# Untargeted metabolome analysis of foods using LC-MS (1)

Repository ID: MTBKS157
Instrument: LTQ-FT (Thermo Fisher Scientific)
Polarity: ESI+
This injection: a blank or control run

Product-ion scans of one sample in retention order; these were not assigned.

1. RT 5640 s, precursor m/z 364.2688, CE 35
m/z:
346.2132 327.9863 295.2848 149.1005 170.9105 234.1615 279.2968 323.0914 328.8648 164.9259 207.1166 317.2117 309.7865 319.0990 260.7535 247.2231 333.2080 266.1005
I(rel):
1.00 0.62 0.20 0.17 0.17 0.16 0.15 0.14 0.14 0.12 0.12 0.12 0.11 0.11 0.10 0.10 0.10 0.10

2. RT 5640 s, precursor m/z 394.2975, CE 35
m/z:
225.0760 377.1609 376.3021 349.3192 301.1151 343.3566 296.9055 340.9579 226.9157 299.3326
I(rel):
1.00 0.75 0.66 0.51 0.48 0.37 0.34 0.30 0.27 0.22

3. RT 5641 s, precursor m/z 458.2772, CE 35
m/z:
439.9623 441.2383 331.1360 279.1258 306.2185 423.3902 367.3605 195.2442 138.8257 232.2504 402.0150 372.8085 314.0694 427.1981 354.4353 322.2274 411.2809 366.3024
I(rel):
1.00 0.98 0.30 0.24 0.22 0.21 0.20 0.19 0.16 0.15 0.14 0.12 0.12 0.10 0.10 0.09 0.09 0.09

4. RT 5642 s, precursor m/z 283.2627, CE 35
m/z:
265.2613 247.1964 225.1294 149.1019 100.9131 135.0676 169.0276 177.0907 95.0092 150.9811 237.0916 92.8965 120.8963 114.8468 185.1658
I(rel):
1.00 0.43 0.14 0.12 0.07 0.07 0.07 0.07 0.06 0.06 0.06 0.05 0.05 0.05 0.04

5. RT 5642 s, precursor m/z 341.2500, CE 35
m/z:
325.3204 249.1828 193.2106 211.1265
I(rel):
1.00 0.06 0.05 0.04

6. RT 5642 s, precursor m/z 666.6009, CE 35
m/z:
631.2730 648.4028 525.6301 248.9524 599.2607 664.7614 618.0333 569.7853 649.2123 417.4222 639.0848 551.6086 455.0336 398.3671 625.4800 388.4321 387.0905 296.0854
I(rel):
1.00 0.61 0.33 0.31 0.31 0.28 0.28 0.22 0.21 0.20 0.13 0.12 0.11 0.11 0.10 0.08 0.08 0.07

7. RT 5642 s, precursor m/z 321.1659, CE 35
m/z:
156.0046 303.2690
I(rel):
1.00 0.05

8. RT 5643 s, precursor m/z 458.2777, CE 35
m/z:
439.4105 440.2993 441.1036 417.1665 167.1934 409.0685 355.3200 272.1629 155.0205 159.1488 400.1488 415.1137 232.9725 381.4092 423.3837 283.1393
I(rel):
1.00 0.85 0.82 0.40 0.27 0.27 0.26 0.24 0.22 0.18 0.14 0.12 0.12 0.10 0.09 0.05

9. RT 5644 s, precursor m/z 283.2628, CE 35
m/z:
265.2462 247.2935 224.9330 191.1607 182.9460 165.0689 241.2062 94.9749 172.9822 108.9029 152.9888 177.1886 242.1476 106.8799 84.9295 121.0003
I(rel):
1.00 0.32 0.20 0.16 0.15 0.14 0.13 0.12 0.10 0.10 0.09 0.09 0.08 0.07 0.07 0.07

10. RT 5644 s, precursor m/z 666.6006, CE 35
m/z:
657.5178 240.7692 649.6290 412.9067 438.2842 368.8289 412.2993 459.2273 573.2943 648.7689 648.1573 213.0626 229.1865 367.2788 462.1623 621.1332 300.8927 419.4042
I(rel):
1.00 0.84 0.82 0.75 0.57 0.51 0.48 0.46 0.40 0.39 0.37 0.32 0.30 0.29 0.28 0.26 0.18 0.15

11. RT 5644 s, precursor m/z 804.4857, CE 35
m/z:
787.3376 373.2830 507.5860 683.4700 579.1788 593.2465 755.5458
I(rel):
1.00 0.13 0.12 0.09 0.05 0.05 0.05

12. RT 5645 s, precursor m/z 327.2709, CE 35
m/z:
310.2408 279.2861 297.1681 250.0298 311.1284
I(rel):
1.00 0.13 0.13 0.09 0.04

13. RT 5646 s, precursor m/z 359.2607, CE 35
m/z:
341.2694 251.2977 265.2274 247.1101 132.9085
I(rel):
1.00 0.33 0.16 0.10 0.04

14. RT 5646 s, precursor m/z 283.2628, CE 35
m/z:
265.3044 247.1984 238.9512 149.1873 224.9640 135.1541 109.1424 95.0675 165.0546 114.9335 197.2377
I(rel):
1.00 0.33 0.18 0.12 0.11 0.11 0.09 0.07 0.07 0.05 0.04

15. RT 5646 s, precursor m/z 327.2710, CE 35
m/z:
310.1948 297.1145 214.1306 282.2149 128.9123 311.3409 130.0574
I(rel):
1.00 0.26 0.07 0.06 0.05 0.05 0.04

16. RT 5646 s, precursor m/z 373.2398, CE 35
m/z:
355.3090 279.2822 281.1947 364.0757 303.2228 324.1544 229.0205 242.9532 327.1882 173.0557 161.0564 196.8628 285.1339
I(rel):
1.00 0.15 0.10 0.07 0.07 0.06 0.06 0.05 0.05 0.05 0.04 0.04 0.04

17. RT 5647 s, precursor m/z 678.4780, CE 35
m/z:
661.3818 573.4734 335.2181 291.1943 647.4520 279.2645
I(rel):
1.00 0.08 0.07 0.05 0.04 0.04

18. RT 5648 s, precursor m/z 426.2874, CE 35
m/z:
408.1778 281.2326 332.1906 174.9261 179.1863 390.9244 130.9247 417.4723 314.1364 322.0807 193.2018 265.2595 353.1276 337.2434 380.6670 403.2170 213.1638 273.1432
I(rel):
1.00 0.25 0.21 0.17 0.13 0.11 0.11 0.09 0.08 0.08 0.08 0.08 0.06 0.06 0.06 0.05 0.05 0.05

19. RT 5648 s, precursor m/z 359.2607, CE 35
m/z:
341.3235 251.1665 265.2856
I(rel):
1.00 0.25 0.14

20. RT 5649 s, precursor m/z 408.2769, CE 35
m/z:
390.2163 359.2841 390.9477 373.1205 286.9562 308.2186 318.9439 259.3072 339.2387 229.2742 211.1023 143.1361 128.9836 267.1680 183.1873 356.7243 231.1581 289.2178
I(rel):
1.00 0.75 0.71 0.28 0.26 0.25 0.22 0.18 0.16 0.15 0.14 0.13 0.13 0.12 0.11 0.11 0.10 0.10

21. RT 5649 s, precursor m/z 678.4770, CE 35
m/z:
661.3524 334.9362 317.1022 397.2108
I(rel):
1.00 0.05 0.05 0.04

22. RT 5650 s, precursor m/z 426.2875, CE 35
m/z:
408.1794 390.1606 281.2832 313.1721 385.9348 187.8526 409.4127 359.1038 323.2235 297.2423 314.2199
I(rel):
1.00 0.08 0.07 0.06 0.05 0.05 0.05 0.05 0.05 0.04 0.04

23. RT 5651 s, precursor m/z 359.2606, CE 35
m/z:
341.2521 251.2542 247.3103
I(rel):
1.00 0.40 0.05

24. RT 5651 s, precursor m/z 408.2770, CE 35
m/z:
359.2519 389.8914 391.1132 373.1441 355.3579 323.1958 138.8250 343.1062 187.0686 367.3720 371.8643 341.3232 338.9842 237.0956 298.0805 334.1606 362.4463 182.0526
I(rel):
1.00 0.89 0.69 0.48 0.47 0.45 0.44 0.42 0.40 0.36 0.34 0.34 0.25 0.24 0.24 0.23 0.22 0.22

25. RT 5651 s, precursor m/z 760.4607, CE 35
m/z:
743.2702 639.0822 509.2622 632.3195 655.8552 367.2389 417.0116 661.8580 355.2188 397.3403 460.3036 249.2240 445.2991 281.2418
I(rel):
1.00 0.23 0.20 0.16 0.14 0.13 0.09 0.09 0.09 0.07 0.07 0.07 0.06 0.06

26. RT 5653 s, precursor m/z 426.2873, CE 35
m/z:
408.0788 409.2893 392.0129 281.1323 407.1696 381.2291 228.0428 242.1406 247.1070 356.1839 176.9828 373.0337 332.0568 380.4211 169.0271 347.0634 269.8480 357.1785
I(rel):
1.00 0.21 0.21 0.13 0.12 0.11 0.10 0.09 0.09 0.09 0.09 0.09 0.09 0.07 0.07 0.07 0.07 0.06

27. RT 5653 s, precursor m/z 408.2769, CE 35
m/z:
390.3261 389.6697 372.3299 359.1331 233.1858 120.8847 300.8830 137.0075 177.1045 169.1808 341.1165 253.1996 319.3826 373.2858 187.2028 327.2638 317.9977 314.3641
I(rel):
1.00 0.77 0.57 0.34 0.34 0.33 0.31 0.28 0.25 0.24 0.24 0.19 0.17 0.16 0.16 0.15 0.15 0.15

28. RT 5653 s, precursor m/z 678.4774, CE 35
m/z:
661.3521 535.2696 602.9579 378.8059 485.4443 616.7276 341.1405 618.6265 632.1167 622.4243
I(rel):
1.00 0.17 0.17 0.07 0.07 0.06 0.06 0.05 0.04 0.04

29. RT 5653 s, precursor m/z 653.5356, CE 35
m/z:
635.5317 385.3477 383.2532 636.4702 403.3146 425.2020 407.1944 607.2575 371.2461 401.1247
I(rel):
1.00 0.09 0.08 0.07 0.05 0.05 0.05 0.05 0.05 0.05

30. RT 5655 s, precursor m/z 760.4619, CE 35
m/z:
743.2071 699.4877 639.3005 373.3079 225.0476 506.2583 610.9362 637.2202
I(rel):
1.00 0.11 0.09 0.07 0.05 0.05 0.05 0.04

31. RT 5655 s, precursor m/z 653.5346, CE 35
m/z:
635.6641 265.1734 439.1489 383.3525 644.0112 429.3301 617.3695
I(rel):
1.00 0.07 0.07 0.07 0.06 0.05 0.05

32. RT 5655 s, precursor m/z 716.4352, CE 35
m/z:
699.2603 595.2949 611.5593 449.3798 401.0194 662.1367 601.2972 592.8165
I(rel):
1.00 0.17 0.11 0.07 0.05 0.04 0.04 0.04

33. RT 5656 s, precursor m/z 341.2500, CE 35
m/z:
325.2122 307.2525 312.1516
I(rel):
1.00 0.05 0.04

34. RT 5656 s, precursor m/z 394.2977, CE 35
m/z:
376.3720 345.0201 113.0332 329.2307 330.8062 219.0901 182.8893 119.1401 268.1403 359.2950 341.3487 172.8469 377.3916 316.9326
I(rel):
1.00 0.84 0.59 0.44 0.40 0.32 0.29 0.25 0.23 0.17 0.14 0.14 0.13 0.12

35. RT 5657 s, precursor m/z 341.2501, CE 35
m/z:
323.2922 142.9964 305.3525 173.1064 299.3075 135.0761
I(rel):
1.00 0.10 0.07 0.07 0.05 0.04

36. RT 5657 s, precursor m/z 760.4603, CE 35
m/z:
743.2693 639.2428 265.2118 373.2320 335.2890 309.3601 699.2939
I(rel):
1.00 0.13 0.10 0.09 0.06 0.05 0.04

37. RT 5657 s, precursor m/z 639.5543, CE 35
m/z:
621.2707 389.2084 387.3043 407.2394 619.4174 544.7904 567.2584 538.8801 622.6023 484.7894 269.3261 399.2943 486.2012 590.1862 433.0333 449.7141 572.6801 603.7930
I(rel):
1.00 1.00 0.46 0.30 0.18 0.18 0.17 0.16 0.14 0.14 0.13 0.12 0.11 0.11 0.10 0.10 0.08 0.08

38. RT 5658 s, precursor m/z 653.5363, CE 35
m/z:
635.6314 387.3861 617.0048 205.1226 389.2106 623.6190
I(rel):
1.00 0.13 0.06 0.05 0.05 0.05

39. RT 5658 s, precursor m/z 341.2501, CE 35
m/z:
325.3218 287.1427 247.2846
I(rel):
1.00 0.05 0.04

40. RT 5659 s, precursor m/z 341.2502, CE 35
m/z:
323.3448 172.9176 247.2902 211.0116 121.0386
I(rel):
1.00 0.08 0.07 0.07 0.04

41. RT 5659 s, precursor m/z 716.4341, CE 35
m/z:
699.1386 595.3301
I(rel):
1.00 0.14

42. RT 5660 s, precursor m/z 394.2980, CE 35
m/z:
376.7134 235.2938 237.1391 212.0806 345.1048 127.0080 335.2391 130.8801 311.0057 353.0694 358.9281 365.6987 282.0061
I(rel):
1.00 0.81 0.45 0.44 0.37 0.35 0.33 0.30 0.27 0.20 0.16 0.14 0.10

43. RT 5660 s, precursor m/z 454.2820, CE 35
m/z:
436.0977 363.8718 437.2301 400.8295 419.1587 175.2007 271.1442 136.9247 223.2446 226.8068 147.1814 426.0855 371.0715 155.1131 434.9871 408.0525 134.9817 172.8657
I(rel):
1.00 0.22 0.20 0.16 0.16 0.14 0.14 0.10 0.09 0.09 0.09 0.09 0.09 0.08 0.08 0.07 0.07 0.07

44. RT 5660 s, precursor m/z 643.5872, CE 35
m/z:
625.3737 612.2053 626.6262 356.2877 283.1809 389.2676 355.2634 616.2778 610.2332 606.5629 463.5107 341.1833 413.2509 482.6724 521.2426 545.9109 541.1871 594.5768
I(rel):
1.00 0.86 0.68 0.28 0.25 0.22 0.21 0.21 0.17 0.15 0.15 0.15 0.14 0.14 0.12 0.10 0.10 0.09

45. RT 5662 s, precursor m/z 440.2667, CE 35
m/z:
422.0568 357.0108 149.0028 353.3221 399.2488 245.2033 367.0146 366.1445 405.1646 404.2078 281.2511 199.2135 355.2932 268.1901 337.0908 187.1857 167.2014 279.1455
I(rel):
1.00 0.12 0.11 0.11 0.10 0.09 0.08 0.08 0.08 0.07 0.07 0.07 0.06 0.06 0.06 0.05 0.05 0.04

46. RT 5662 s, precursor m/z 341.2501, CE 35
m/z:
323.3279 305.2378 142.9638 172.9852 247.0983 169.0894 210.9430 135.0843 158.9933 187.0393
I(rel):
1.00 0.11 0.09 0.07 0.06 0.06 0.05 0.05 0.05 0.05

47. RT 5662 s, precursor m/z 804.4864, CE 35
m/z:
787.2554 214.8138 726.6806 595.1236 785.9686 681.1320 327.1049 439.2853
I(rel):
1.00 0.18 0.18 0.13 0.07 0.06 0.06 0.05

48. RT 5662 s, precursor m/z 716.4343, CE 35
m/z:
699.4553 698.8214 595.1677 655.3776 416.5086 697.4037 417.1774 650.5567
I(rel):
1.00 0.33 0.23 0.09 0.07 0.07 0.04 0.04

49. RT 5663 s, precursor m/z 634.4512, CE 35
m/z:
617.3836 616.6472 491.4144 523.4669
I(rel):
1.00 0.06 0.05 0.04

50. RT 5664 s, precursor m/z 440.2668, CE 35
m/z:
422.3006 225.2202 353.3083 386.2053 277.2903 395.4713 394.3258 173.1599 357.3297 153.1685 244.9819 261.2589 391.0522 241.0866 386.9392 423.1864 229.0585 339.2236
I(rel):
1.00 0.52 0.41 0.32 0.19 0.19 0.19 0.19 0.17 0.17 0.16 0.15 0.14 0.14 0.13 0.13 0.13 0.12

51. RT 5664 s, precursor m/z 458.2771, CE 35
m/z:
440.1235 387.7016 372.3809 314.2519 319.9220 269.2372 439.2123 399.3870 377.3182 412.1268 388.9490 309.3401 416.6563 283.2091 183.2066
I(rel):
1.00 0.98 0.96 0.84 0.75 0.64 0.44 0.40 0.40 0.36 0.23 0.21 0.20 0.19 0.14

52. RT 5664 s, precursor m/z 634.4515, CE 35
m/z:
617.2824 598.1002 397.2142
I(rel):
1.00 0.05 0.05

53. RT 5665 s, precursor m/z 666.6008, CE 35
m/z:
648.0512 462.6862 599.3359 509.1300 608.5443 581.6646 648.7078
I(rel):
1.00 0.52 0.34 0.22 0.21 0.20 0.11

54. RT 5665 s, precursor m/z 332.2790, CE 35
m/z:
314.3115 203.2353 296.9128 315.3413 285.9216 301.3041 261.1691 130.0514 136.9617 217.1238 238.9613 288.2521 153.0707 129.0774 110.9182
I(rel):
1.00 0.47 0.28 0.26 0.17 0.17 0.16 0.12 0.10 0.09 0.09 0.09 0.07 0.05 0.04

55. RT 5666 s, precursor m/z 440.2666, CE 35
m/z:
422.3318 423.3014 281.2126 405.0906 271.2881 291.8716 167.1350 412.0562 244.2657 339.4037 354.0316 277.2305 172.8483
I(rel):
1.00 0.71 0.29 0.28 0.16 0.14 0.12 0.12 0.10 0.09 0.08 0.06 0.04

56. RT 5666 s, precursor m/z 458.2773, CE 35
m/z:
440.3536 417.3921 157.1692 371.3418 399.9141 136.9309 302.1938 344.1511 142.1042 209.1260 406.9740 429.7087 374.1999 404.8819 365.0585 205.1759 160.9183 408.3612
I(rel):
1.00 0.48 0.19 0.17 0.16 0.15 0.15 0.13 0.12 0.11 0.11 0.11 0.11 0.10 0.09 0.09 0.08 0.08

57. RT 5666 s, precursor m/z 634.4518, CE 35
m/z:
617.4317 616.7910 334.8539 599.1036
I(rel):
1.00 0.18 0.15 0.05

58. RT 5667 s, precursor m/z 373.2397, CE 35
m/z:
355.3595 279.2780 281.1677 337.1467 356.3037 327.1434 273.1749 364.4475 173.0877 317.2296 251.0924 185.1945 345.2883 318.1448
I(rel):
1.00 0.27 0.27 0.14 0.10 0.08 0.07 0.07 0.06 0.06 0.05 0.05 0.05 0.04

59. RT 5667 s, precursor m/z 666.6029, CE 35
m/z:
648.3976 405.4559 649.1950 631.5276 457.3407 443.5432 455.3180 492.2222 608.1067 596.4993 638.1876 435.2105 220.1432
I(rel):
1.00 0.38 0.35 0.31 0.29 0.22 0.21 0.20 0.19 0.16 0.16 0.14 0.06

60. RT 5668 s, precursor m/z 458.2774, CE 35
m/z:
439.9193 441.1641 349.2817 427.3510 266.9803 404.8886 323.1369 422.0854 265.0435 288.0443 429.4433 197.2224 272.2325 423.1721 213.9445 163.1687 341.2931 412.9217
I(rel):
1.00 0.68 0.18 0.15 0.15 0.14 0.14 0.13 0.13 0.12 0.11 0.11 0.10 0.10 0.10 0.09 0.08 0.08
